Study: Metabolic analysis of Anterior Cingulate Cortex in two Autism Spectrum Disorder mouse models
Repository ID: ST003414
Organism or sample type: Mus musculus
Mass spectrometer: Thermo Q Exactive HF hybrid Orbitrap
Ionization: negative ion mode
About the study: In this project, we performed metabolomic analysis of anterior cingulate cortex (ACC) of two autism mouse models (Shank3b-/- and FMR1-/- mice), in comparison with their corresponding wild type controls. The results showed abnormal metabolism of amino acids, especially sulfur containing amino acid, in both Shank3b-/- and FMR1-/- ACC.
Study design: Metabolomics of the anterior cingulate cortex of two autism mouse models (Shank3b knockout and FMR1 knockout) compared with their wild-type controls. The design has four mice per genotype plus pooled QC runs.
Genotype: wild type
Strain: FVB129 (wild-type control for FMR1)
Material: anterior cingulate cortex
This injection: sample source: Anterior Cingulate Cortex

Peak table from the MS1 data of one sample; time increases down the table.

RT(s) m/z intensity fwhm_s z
715 257.1764 7.3e4 7 -
715 243.8509 8.8e4 85 -
715 410.1156 7.0e4 4 -
715 375.1796 7.4e4 4 -
715 273.8808 7.0e4 58 -
715 213.1502 1.8e5 5 -
715 249.1501 1.4e5 4 -
716 317.7799 3.5e5 90 -
716 116.9314 1.9e5 3 -
716 116.9355 9.0e4 3 -
716 317.9571 7.3e4 69 -
717 271.1921 2.1e5 5 -
717 160.9436 7.5e4 12 -
717 329.8685 7.1e4 89 -
718 259.1922 7.1e4 5 -
718 216.7973 7.0e4 4 -
718 309.1715 1.8e5 3 -
718 229.1814 2.0e5 4 -
718 236.0425 7.4e4 2 -
718 349.2027 1.6e5 5 -
718 159.0454 8.0e4 48 -
719 420.2516 4.1e5 4 1
719 132.9430 1.2e5 19 -
719 260.8611 5.1e5 113 -
719 506.1974 4.9e5 4 1
719 131.9448 4.1e5 138 -
719 299.7770 2.0e5 107 -
719 410.2225 7.9e4 3 -
719 231.1606 7.3e4 3 -
720 119.9247 1.9e5 230 -
720 128.9502 1.5e5 115 -
720 160.9281 7.0e4 42 -
720 205.9428 2.8e5 305 -
720 187.1343 2.0e5 10 -
720 327.2185 1.1e5 16 -
720 236.0383 1.0e5 7 -
720 313.1486 9.1e4 9 -
720 270.2080 3.1e5 4 1
720 318.7782 1.2e5 68 -
720 877.3735 7.6e4 4 -
721 259.8648 1.6e5 100 -
721 279.1277 1.4e5 7 -
721 235.9069 7.9e4 2 -
721 140.9309 1.8e5 229 -
721 211.1346 6.8e4 5 -
722 242.8505 3.5e5 93 -
722 343.8840 1.3e5 67 -
722 314.7854 1.6e5 64 -
722 347.2445 9.6e4 6 -
722 323.1541 8.2e4 3 -
722 411.2067 7.3e4 5 -
722 218.8527 3.4e5 93 -
722 261.8614 1.5e5 91 -
723 283.1922 2.7e5 7 -
723 241.8544 9.2e4 86 -
723 376.2170 8.6e4 8 -
723 228.8755 1.1e5 23 -
723 255.1602 8.9e4 6 -
723 216.7968 7.8e4 18 -
723 115.9249 3.3e5 9 -
723 245.1762 3.1e5 5 -
724 498.1804 3.2e5 5 -
724 562.1264 2.7e5 5 1
724 543.1841 1.4e5 4 -
724 771.3407 1.2e5 4 1
724 542.1880 1.2e5 4 -
724 569.1118 1.1e5 4 -
724 588.1925 9.7e4 4 -
724 612.1919 9.7e4 4 -
724 456.2087 8.5e4 4 -
724 624.1030 8.1e4 3 -
724 487.1970 7.5e4 4 -
725 555.0953 5.5e5 5 1
725 499.1773 5.4e5 3 1
725 325.1487 5.3e5 9 1
725 218.9585 5.2e5 188 -
725 111.2998 4.8e5 5 -
725 611.0145 4.7e5 5 1
725 198.8648 4.4e5 269 -
725 265.1086 4.3e5 5 1
725 111.5483 2.9e5 5 -
725 554.0987 2.7e5 4 -
725 599.1030 2.7e5 5 1
725 421.1436 2.6e5 5 1
725 510.0921 2.4e5 4 -
725 457.2052 2.3e5 5 1
725 779.3269 1.9e5 3 1
725 132.9006 1.7e5 102 -
725 586.1948 1.7e5 3 -
725 385.1664 1.6e5 5 -
725 446.3528 1.4e5 4 -
725 587.1927 1.4e5 5 -
725 610.0172 1.3e5 5 -
725 111.5508 1.2e5 4 -
725 278.9254 1.2e5 28 -
725 502.1054 1.2e5 4 -
725 613.1896 1.1e5 4 -
725 443.1888 1.0e5 5 -
725 613.1184 1.0e5 5 -
725 655.0211 9.4e4 3 -
725 441.9229 9.2e4 4 -
725 145.0511 9.1e4 5 -
725 411.1633 8.2e4 3 -
725 583.0225 7.8e4 3 -
725 322.0570 7.1e4 45 -
725 143.9255 3.9e5 278 -
725 135.8952 3.8e5 194 -
725 162.9345 2.2e5 109 -
725 202.9495 1.9e5 153 -
725 231.8700 1.9e5 258 -
725 598.1067 1.7e5 5 -
725 126.9304 1.4e5 46 -
725 137.8923 1.4e5 107 -
725 163.8408 9.5e4 17 -
725 219.0111 7.3e4 16 -
725 262.0221 7.0e4 59 -
726 217.9623 2.8e5 109 -
726 202.8578 2.6e5 249 -
726 101.9245 2.0e5 214 -
726 411.2877 1.2e5 8 -
726 429.1732 9.5e4 5 -
726 102.9324 8.4e4 24 -
726 344.8804 1.7e5 65 -
726 425.0742 8.5e4 9 -
726 235.9089 7.7e4 26 -
726 297.0479 3.0e5 4 -
726 228.9465 2.6e5 187 -
726 160.8988 1.3e5 33 -
726 165.8378 1.0e5 24 -
726 160.9282 7.1e4 15 -
727 241.1815 5.0e5 5 1
727 249.1171 3.2e5 4 -
727 116.9525 1.9e5 8 -
727 144.9238 1.1e5 216 -
727 349.0427 9.8e4 3 -
727 237.0413 7.3e4 24 -
727 162.9400 1.3e5 218 -
727 330.8650 9.9e4 71 -
728 543.2975 3.5e5 3 1
728 159.1279 1.1e5 4 -
728 160.9725 1.1e5 13 -
728 236.0418 8.7e4 9 -
728 231.9393 2.4e5 176 -
728 274.8769 2.4e5 93 -
728 235.1220 1.0e5 4 -
728 331.2499 2.3e5 4 1
728 335.0811 1.1e5 2 -
728 115.9287 7.2e4 5 -
729 309.1715 4.9e5 4 1
729 334.0841 3.6e5 4 -
729 333.0864 3.3e5 4 -
729 239.1270 2.5e5 4 -
729 223.1345 1.1e5 5 -
729 215.8600 9.2e4 73 -
729 221.1553 8.8e4 4 -
729 206.9387 8.9e4 106 -
730 215.1658 1.9e5 3 -
730 160.9299 7.3e4 9 -
730 259.1921 1.2e5 3 -
731 283.1016 3.4e5 3 1
731 290.0309 8.7e4 51 -
731 333.0393 8.2e4 41 -
731 349.0565 9.9e4 47 -
731 286.0425 8.0e4 47 -
731 115.9443 2.9e5 3 -
731 253.1816 8.4e4 6 -
732 351.2185 8.7e4 9 -
732 240.0591 3.4e5 4 -
732 238.1819 1.1e5 5 -
732 254.1768 9.2e4 16 -
732 241.0572 2.6e5 4 -
732 309.0378 1.2e5 63 -
732 225.0259 5.1e5 4 -
733 116.9327 1.4e5 14 -
733 350.0528 1.1e5 50 -
734 115.9172 1.3e5 7 -
734 211.1345 2.3e5 5 -
734 116.9070 1.6e5 6 -
734 209.1188 1.4e5 9 -
735 255.1605 8.7e4 12 -
735 225.0629 8.0e4 3 -
735 204.0909 6.9e4 9 -
735 227.1660 1.3e5 4 -
735 205.0872 1.0e5 10 -
735 377.2012 1.5e5 6 -
735 159.0454 8.8e4 10 -
736 323.1543 9.0e4 4 -
736 307.1594 1.7e5 5 -
737 297.0480 2.6e5 4 1
737 236.0388 8.3e4 4 -
738 242.9620 2.5e5 120 -
738 938.0886 2.0e5 1 -
738 201.1501 1.4e5 4 -
738 246.9508 9.4e4 113 -
738 1048.4849 1.1e5 4 -
738 155.0274 8.3e4 4 -
738 142.9287 7.4e4 2 -
739 445.1881 5.7e5 5 1
739 993.2715 1.3e5 3 -
739 992.2717 1.3e5 5 -
739 996.7369 7.3e4 4 -
739 1052.1058 1.7e5 6 -
739 938.0312 1.7e5 5 -
739 152.0196 1.7e5 38 -
739 986.8685 1.5e5 4 -
739 989.6847 1.3e5 6 -
739 116.9328 1.7e5 9 -
739 888.5041 1.5e5 5 -
739 1055.1022 1.2e5 3 2
739 841.2835 1.2e5 6 -
739 844.0306 1.2e5 3 -
739 1299.0462 1.1e5 2 -
740 934.9822 2.6e5 6 -
740 246.0629 2.4e5 9 -
740 258.9705 2.4e5 26 -
740 937.9227 2.1e5 3 -
740 934.7615 2.1e5 5 -
740 156.9451 1.9e5 11 -
740 989.7433 1.9e5 4 -
740 841.3844 1.9e5 4 -
740 935.0383 1.9e5 7 -
740 189.0365 1.8e5 116 -
740 931.5971 1.7e5 6 -
740 279.1279 1.5e5 2 -
740 1202.2625 1.4e5 3 -
740 267.0142 1.2e5 9 -
740 1054.3521 1.2e5 5 -
740 1294.7458 1.2e5 4 -
740 114.9497 1.1e5 7 -
740 220.0361 1.0e5 14 -
740 193.0308 9.4e4 40 -
740 115.8996 3.2e5 5 -
740 989.9805 2.0e5 5 -
740 885.6670 1.9e5 7 -
740 188.0403 1.9e5 162 -
740 115.9162 1.8e5 16 -
740 175.9517 1.7e5 13 -
740 379.2165 1.6e5 11 -
740 132.0133 1.5e5 50 -
740 798.5104 1.5e5 3 -
740 1055.4755 1.5e5 5 -
740 841.2314 1.5e5 7 -
740 986.7511 1.5e5 6 -
740 1202.1225 1.4e5 5 -
740 115.9151 1.4e5 6 -
740 993.3314 1.4e5 3 -
740 882.5656 1.4e5 5 -
740 1055.2877 1.4e5 5 -
740 252.9289 1.4e5 17 -
740 1206.6159 1.4e5 3 -
740 986.5138 1.3e5 4 -
740 937.2013 1.2e5 3 -
740 165.0359 1.1e5 127 -
740 116.9336 1.1e5 6 -
740 1126.1068 1.0e5 4 -
740 215.0427 1.0e5 11 -
740 130.9295 9.2e4 7 -
740 206.0508 8.6e4 11 -
740 1303.5846 8.4e4 5 -
740 1129.7700 8.0e4 3 -
740 219.9589 7.3e4 56 -
741 174.0246 4.5e5 243 -
741 993.1532 2.3e5 3 -
741 990.1020 2.3e5 3 -
741 990.0397 2.3e5 4 -
741 1121.9765 2.3e5 3 -
741 888.6082 2.2e5 3 -
741 1125.6400 2.2e5 3 -
741 885.9801 2.2e5 3 -
741 885.7193 2.1e5 7 -
741 421.1188 2.0e5 6 -
741 885.4554 2.0e5 4 -
741 934.8159 2.0e5 4 3
741 1121.8440 1.9e5 3 3
741 208.9220 1.9e5 10 -
741 938.1443 1.9e5 5 -
741 888.5586 1.9e5 5 -
741 990.1588 1.9e5 4 -
741 838.4880 1.7e5 3 -
741 1125.9737 1.7e5 5 -
741 1052.0426 1.7e5 5 -
741 274.0617 1.7e5 112 -
741 888.6629 1.7e5 4 -
741 931.8748 1.6e5 3 -
741 376.2172 1.6e5 3 -
741 1058.9089 1.5e5 3 -
741 1059.0332 1.4e5 6 -
741 310.0250 1.3e5 9 -
741 1048.2977 1.3e5 7 -
741 938.3118 1.2e5 4 -
741 311.0217 1.1e5 8 -
741 245.0666 1.1e5 9 -
741 221.0324 1.1e5 9 -
741 884.6673 9.9e4 4 -
741 1051.7910 3.1e5 3 -
741 934.9257 3.0e5 3 -
741 885.5622 2.9e5 3 -
741 115.9250 2.8e5 11 -
741 195.0269 2.2e5 133 -
741 935.0928 2.1e5 5 -
741 844.2286 2.0e5 5 -
741 993.0917 2.0e5 6 -
741 993.3879 1.9e5 6 -
741 1122.0466 1.9e5 6 -
741 838.4373 1.9e5 5 -
741 986.5727 1.8e5 5 -
741 989.8639 1.7e5 5 -
741 993.2119 1.7e5 6 -
741 173.0283 1.6e5 204 -
741 882.7224 1.6e5 6 -
741 1121.9115 1.5e5 5 -
741 1122.2478 1.5e5 4 -
741 266.0177 1.5e5 6 -
741 933.9289 1.5e5 4 -
741 1055.3505 1.4e5 5 -
741 290.0702 1.3e5 13 -
741 801.2236 1.2e5 2 -
741 1206.2584 1.2e5 5 -
741 192.0349 1.2e5 127 -
741 1052.1675 1.1e5 6 -
741 322.9327 9.0e4 48 -
741 882.7748 8.7e4 5 -
741 160.9438 8.2e4 13 -
741 1125.5716 7.7e4 3 3
741 321.9362 7.6e4 16 -
741 277.0507 5.1e5 145 -
741 217.0036 4.0e5 9 -
741 175.0208 4.0e5 269 -
741 1051.9177 2.7e5 5 -
741 937.9763 2.7e5 4 -
741 133.9241 2.0e5 10 -
741 1051.7301 2.0e5 4 -
741 885.5085 1.9e5 5 -
741 230.0546 1.8e5 10 -
741 938.1992 1.8e5 6 -
741 247.0593 1.8e5 7 -
741 931.7628 1.8e5 4 -
741 885.6134 1.8e5 5 -
741 938.2559 1.6e5 4 -
741 1202.3371 1.6e5 7 -
741 1055.2261 1.6e5 5 -
741 841.4812 1.6e5 4 -
741 885.7726 1.6e5 6 -
741 935.7019 1.5e5 5 -
741 882.5105 1.5e5 6 -
741 887.7685 1.4e5 4 -
741 993.5660 1.3e5 6 -
741 931.9301 1.3e5 5 -
741 203.0352 1.3e5 21 -
741 201.9581 1.1e5 13 -
741 891.6054 9.8e4 6 -
741 291.0666 9.7e4 13 -
741 264.0429 8.9e4 16 -
741 289.0738 8.2e4 17 -
741 764.8022 7.3e4 4 -
742 275.0580 5.6e5 120 -
742 213.1502 5.0e5 5 -
742 173.9553 3.7e5 14 -
742 989.8037 2.5e5 4 -
742 989.9208 2.3e5 4 -
742 1055.5376 2.2e5 4 -
742 257.9742 2.1e5 16 -
742 1055.4141 2.0e5 6 -
742 310.2396 1.8e5 12 -
742 1122.1126 1.7e5 3 -
742 1125.8401 1.7e5 5 -
742 993.5070 1.6e5 4 -
742 844.0797 1.6e5 5 -
742 232.9759 1.4e5 8 -
742 1048.3608 1.4e5 4 -
742 1206.4741 1.4e5 4 -
742 157.9451 1.3e5 58 -
742 844.2791 1.3e5 4 -
742 115.9172 1.3e5 3 -
742 1206.0415 1.0e5 4 -
742 934.8703 2.1e5 7 -
742 245.9547 2.1e5 134 -
742 1051.9817 2.0e5 6 -
742 993.4483 1.6e5 6 -
742 1206.4023 1.4e5 7 -
742 986.6925 1.2e5 7 -
742 1051.6698 1.2e5 6 -
742 202.0389 1.0e5 13 -
742 172.9574 9.5e4 14 -
743 235.0394 3.4e5 125 -
743 169.1239 1.7e5 5 -
743 888.7688 1.7e5 5 -
743 885.8242 1.4e5 7 -
743 931.8198 1.4e5 6 -
743 116.9334 1.1e5 5 -
743 367.1803 7.9e4 3 -
743 211.9199 7.6e4 29 -
743 234.0429 3.8e5 173 -
743 115.9440 3.6e5 12 -
743 287.2235 3.3e5 5 1
743 116.9517 2.1e5 21 -
743 194.0307 2.0e5 164 -
743 938.3672 1.4e5 5 -
743 160.9728 1.2e5 22 -
743 236.0390 9.2e4 16 -
